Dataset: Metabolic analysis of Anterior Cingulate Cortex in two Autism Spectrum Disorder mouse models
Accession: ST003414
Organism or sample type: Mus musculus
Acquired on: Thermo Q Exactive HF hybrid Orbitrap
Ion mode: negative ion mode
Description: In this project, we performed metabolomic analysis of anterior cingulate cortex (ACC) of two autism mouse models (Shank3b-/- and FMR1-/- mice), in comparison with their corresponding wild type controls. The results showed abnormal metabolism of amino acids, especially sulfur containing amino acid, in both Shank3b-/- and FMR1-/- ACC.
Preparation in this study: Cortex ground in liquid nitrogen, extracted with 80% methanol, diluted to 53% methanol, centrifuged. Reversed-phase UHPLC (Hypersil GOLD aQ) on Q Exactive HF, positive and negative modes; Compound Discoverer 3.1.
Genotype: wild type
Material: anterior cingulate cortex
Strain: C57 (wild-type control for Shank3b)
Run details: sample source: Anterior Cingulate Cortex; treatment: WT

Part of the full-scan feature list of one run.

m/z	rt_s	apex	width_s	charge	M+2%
168.9636	968	2.3e5	54	-	-
723.4185	968	2.2e5	12	1	33
200.9897	968	2.1e5	28	-	-
666.3976	968	2.0e5	15	1	-
204.6545	968	1.9e5	14	-	-
688.3757	968	1.9e5	11	1	-
819.6872	968	1.5e5	12	-	-
759.3874	968	1.4e5	43	1	-
995.5555	968	1.3e5	11	1	-
399.1708	968	1.1e5	54	-	-
1215.7500	968	1.0e5	4	1	-
699.3662	969	7.5e5	45	1	35
699.4198	969	6.8e5	44	1	26
593.4110	969	6.0e5	32	1	18
204.6483	969	5.2e5	14	-	-
862.4357	969	5.0e5	7	1	22
911.6168	969	4.9e5	33	1	41
794.5486	969	4.7e5	16	1	40
697.4224	969	3.4e5	23	1	-
745.3714	969	3.3e5	96	-	-
653.4138	969	3.2e5	32	1	30
911.5623	969	3.1e5	36	-	-
325.3120	969	2.8e5	10	-	-
204.8993	969	2.4e5	13	-	-
182.9791	969	2.3e5	27	-	-
274.9723	969	2.2e5	74	-	-
732.4955	969	2.2e5	13	1	-
916.5930	969	2.1e5	17	1	-
725.3090	969	2.0e5	33	1	-
501.1844	969	2.0e5	37	1	-
621.4429	969	1.9e5	42	1	-
671.3886	969	1.8e5	13	1	53
190.6277	969	1.8e5	6	-	-
707.6795	969	1.6e5	12	3	-
215.0054	969	1.6e5	19	-	-
1003.5562	969	1.3e5	32	1	-
201.9580	969	1.2e5	91	-	-
619.4445	969	1.1e5	45	-	-
585.3801	969	9.9e4	31	-	-
750.5468	970	1.1e6	8	1	-
804.5786	970	1.1e6	15	1	14
851.5964	970	9.1e5	31	1	-
1090.4822	970	4.4e5	20	-	-
864.5784	970	4.1e5	10	1	-
349.2243	970	3.7e5	36	-	-
773.6186	970	2.5e5	34	1	33
833.6410	970	1.6e5	40	-	-
441.2174	970	1.6e5	25	-	-
925.5778	970	1.3e5	32	1	-
297.0480	970	1.3e5	37	-	-
392.2352	970	1.2e5	52	-	-
756.4891	970	1.0e5	14	-	-
778.5790	971	7.8e5	11	1	14
605.4286	971	6.2e5	48	-	-
745.5607	971	3.3e5	15	1	-
874.4726	971	2.7e5	8	1	-
713.3796	971	2.3e5	36	-	-
562.4235	971	2.0e5	36	-	-
1062.5261	971	1.8e5	34	-	-
838.6423	971	1.4e5	15	-	-
757.4423	971	1.4e5	13	1	-
635.4581	971	1.4e5	39	-	-
302.2948	971	1.2e5	6	-	-
711.4383	971	1.1e5	30	-	-
771.4814	971	1.1e5	20	-	-
485.2257	971	1.1e5	29	-	-
596.5277	972	2.5e5	7	1	-
536.5061	972	2.5e5	7	1	-
728.5271	972	1.5e5	16	-	-
788.5477	972	8.5e5	31	1	-
932.5877	972	2.2e5	21	-	-
706.6370	972	2.1e5	10	1	-
971.5822	972	1.7e5	33	-	-
701.5075	972	1.5e5	13	1	-
853.5970	973	3.5e5	32	-	-
646.6154	973	1.9e5	10	-	-
755.4860	973	1.9e5	21	-	-
688.4941	973	1.6e5	7	-	-
838.5377	975	6.3e5	6	1	-
351.3274	975	4.4e5	7	1	-
806.5481	975	2.3e5	19	1	-
824.6634	975	2.1e5	9	1	-
395.3904	975	1.1e5	18	-	-
115.9258	975	1.1e5	9	-	-
796.6343	975	1.0e5	8	-	-
220.1794	975	1.0e5	81	-	-
108.9967	976	4.5e5	102	-	-
832.3263	976	3.2e5	7	1	-
312.2916	976	2.7e5	7	-	-
884.6046	977	6.0e5	12	1	23
862.6198	977	5.5e5	18	1	15
181.0351	977	2.6e5	91	-	-
856.5697	977	1.6e5	16	-	-
854.5967	978	2.2e5	30	1	-
746.5152	978	2.2e5	7	-	-
313.0793	978	1.1e5	40	-	-
239.0602	980	1.8e5	40	-	-
1258.5428	980	1.4e5	18	-	-
115.8992	981	1.9e5	20	-	-
814.5637	981	1.8e5	14	1	-
838.4355	981	1.5e5	5	-	-
888.4513	981	1.5e5	5	-	-
841.5052	982	5.4e5	10	1	20
167.0194	982	2.1e5	101	-	-
115.9445	982	1.8e5	9	-	-
850.5259	982	1.6e5	11	-	-
1061.5246	982	1.2e5	31	-	-
648.3328	982	1.1e5	28	-	-
983.5479	983	2.4e5	41	-	-
771.3510	983	1.6e5	35	1	-
985.5483	983	1.4e5	38	-	-
838.5658	983	1.3e5	7	1	-
719.5450	983	1.1e5	7	-	-
435.1342	983	1.1e5	26	-	-
208.9221	983	9.9e4	29	-	-
588.5185	984	7.9e5	8	1	14
598.4989	984	7.6e5	7	1	35
728.5624	984	6.8e5	10	1	12
625.5179	984	4.5e5	7	1	-
608.5268	984	4.2e5	8	1	-
662.4482	984	3.1e5	7	1	-
1063.0292	984	2.5e5	20	2	-
721.5052	984	2.2e5	13	1	-
602.5345	984	2.0e5	8	1	-
587.5217	984	1.7e5	7	-	-
720.4711	984	1.4e5	9	1	-
662.5555	984	1.3e5	4	-	-
632.5262	984	1.3e5	5	-	-
1258.0426	984	1.2e5	14	1	-
118.9273	984	1.1e5	36	-	-
155.6362	984	1.0e5	5	-	-
1237.5374	985	1.2e5	14	-	-
1091.4900	986	9.1e5	19	2	-
776.5627	986	8.9e5	9	1	-
708.3511	986	2.8e5	18	3	-
826.6806	986	2.7e5	12	1	-
909.5524	986	2.7e5	12	1	-
768.5585	986	2.4e5	8	1	-
903.4668	986	2.3e5	11	2	-
817.5054	986	2.0e5	11	-	-
115.9438	986	2.0e5	38	-	-
886.6977	986	1.4e5	10	-	-
701.5098	986	1.3e5	14	-	-
848.5096	986	1.2e5	10	-	-
714.5104	987	3.6e5	10	1	-
183.0303	987	1.5e5	92	-	-
1111.9941	987	1.1e5	18	2	-
1084.0333	987	1.1e5	13	-	-
689.4781	987	1.0e5	12	-	-
937.9808	987	1.0e5	13	-	-
761.5833	988	5.3e5	8	1	-
649.5548	988	2.8e5	8	1	-
788.5446	988	2.3e5	16	-	-
742.5861	988	1.7e5	6	-	-
585.3307	988	1.5e5	4	-	-
1113.4963	988	1.3e5	20	2	-
722.3541	988	1.3e5	13	3	-
860.6049	989	4.5e5	15	1	-
232.0050	989	1.9e5	52	-	-
610.4013	989	1.4e5	52	-	-
302.2905	989	1.3e5	15	-	-
265.1259	989	1.2e5	83	-	-
709.3543	989	1.0e5	12	-	-
764.5507	990	1.0e6	6	1	15
914.5587	990	1.4e5	10	-	-
791.5437	990	1.4e5	10	-	-
938.4833	990	1.0e5	17	-	-
840.5339	991	2.5e5	9	1	32
984.5497	991	2.2e5	41	-	-
1112.9958	991	1.8e5	18	-	-
936.5097	991	1.7e5	8	-	-
259.9998	991	1.6e5	71	-	-
978.5712	991	1.5e5	9	1	-
702.5465	991	1.3e5	9	-	-
946.5819	991	1.3e5	10	1	-
1319.7561	991	1.3e5	8	2	-
972.5850	991	1.2e5	31	-	-
1064.5306	991	1.1e5	30	-	-
719.4686	991	1.1e5	8	-	-
837.5427	991	7.3e5	18	1	-
850.5629	991	3.7e5	10	-	-
216.1445	991	2.0e5	9	-	-
780.5428	991	1.7e5	7	-	-
804.5539	991	1.5e5	7	-	-
834.6287	991	1.2e5	40	1	-
216.3955	991	1.0e5	8	-	-
1084.5361	991	9.9e4	13	-	-
797.5360	992	3.0e5	28	-	-
934.4575	992	2.8e5	11	1	22
751.4590	992	1.7e5	8	1	-
110.9762	993	1.1e5	86	-	-
709.0194	994	2.3e5	19	-	-
1064.0331	994	1.7e5	21	-	-
208.6328	995	2.2e5	18	-	-
923.4766	995	1.6e5	13	-	-
115.9231	995	1.6e5	16	-	-
894.6274	995	1.6e5	11	1	-
835.6055	995	1.2e5	7	-	-
101.8319	995	1.1e5	15	-	-
773.5358	995	1.1e5	28	-	-
208.8837	995	1.0e5	21	-	-
101.8877	995	1.0e5	17	-	-
951.4716	996	1.0e6	22	1	26
856.5136	996	7.4e5	17	1	16
760.5160	996	6.4e5	20	1	-
950.4728	996	4.0e5	20	-	-
846.4413	996	1.9e5	8	1	32
798.5377	996	1.6e5	35	-	-
928.4719	996	1.2e5	18	2	-
115.9445	996	1.0e5	13	-	-
786.5321	997	5.8e5	25	1	-
888.6262	997	1.4e5	10	1	-
445.2404	998	1.4e5	18	-	-
458.2667	998	1.3e5	7	-	-
186.6289	998	1.2e5	7	-	-
343.1410	998	1.1e5	28	-	-
353.3434	998	9.9e4	17	-	-
844.5159	999	2.0e5	7	1	-
828.5188	999	1.3e5	7	1	-
280.0336	999	1.2e5	24	-	-
787.5994	1000	1.2e6	10	1	16
810.5318	1000	3.9e5	32	1	-
764.5485	1000	2.3e5	7	1	-
444.2439	1000	1.6e5	16	-	-
324.0407	1000	1.3e5	18	-	-
642.4890	1000	1.3e5	6	-	-
268.0136	1000	1.2e5	16	-	-
872.6414	1000	9.9e4	12	-	-
806.5586	1001	3.5e5	10	1	20
878.5002	1001	2.1e5	17	1	-
776.5227	1001	1.5e5	7	1	-
675.5702	1001	1.1e5	8	-	-
269.0099	1001	9.9e4	15	-	-
310.0251	1002	1.7e5	19	-	-
645.4522	1002	1.6e5	9	1	-
832.5730	1003	2.5e5	18	1	-
118.9246	1003	3.8e5	33	-	-
325.0371	1003	1.4e5	18	-	-
488.2512	1003	1.1e5	12	-	-
163.8409	1003	9.9e4	9	-	-
906.5896	1004	1.5e5	9	1	-
281.0299	1004	1.1e5	23	-	-
856.5730	1005	6.0e5	7	1	19
812.5455	1005	1.5e5	10	1	-
766.5446	1005	1.7e5	10	1	-
216.8543	1005	1.5e5	33	-	-
716.5261	1005	1.1e5	9	-	-
868.6898	1005	1.0e5	8	1	-
223.0071	1005	9.9e4	21	-	-
826.5637	1005	2.4e5	9	1	18
922.5824	1005	2.2e5	9	-	-
872.5673	1005	1.3e5	10	-	-
210.1446	1006	1.3e5	8	-	-
740.5258	1006	9.9e4	11	-	-
923.5854	1007	1.4e5	8	1	-
1017.5410	1007	1.0e5	8	1	-
285.9567	1007	1.1e5	22	-	-
302.2932	1008	1.1e5	2	-	-
262.0320	1009	1.9e5	4	-	-
219.0234	1012	1.2e5	3	-	-
217.9721	1014	1.8e5	5	-	-
307.0533	1014	1.4e5	10	-	-
236.0392	1016	1.7e5	3	-	-
261.1175	1016	1.0e5	7	-	-
217.0509	1016	1.0e5	5	-	-
219.0185	1016	1.4e5	4	-	-
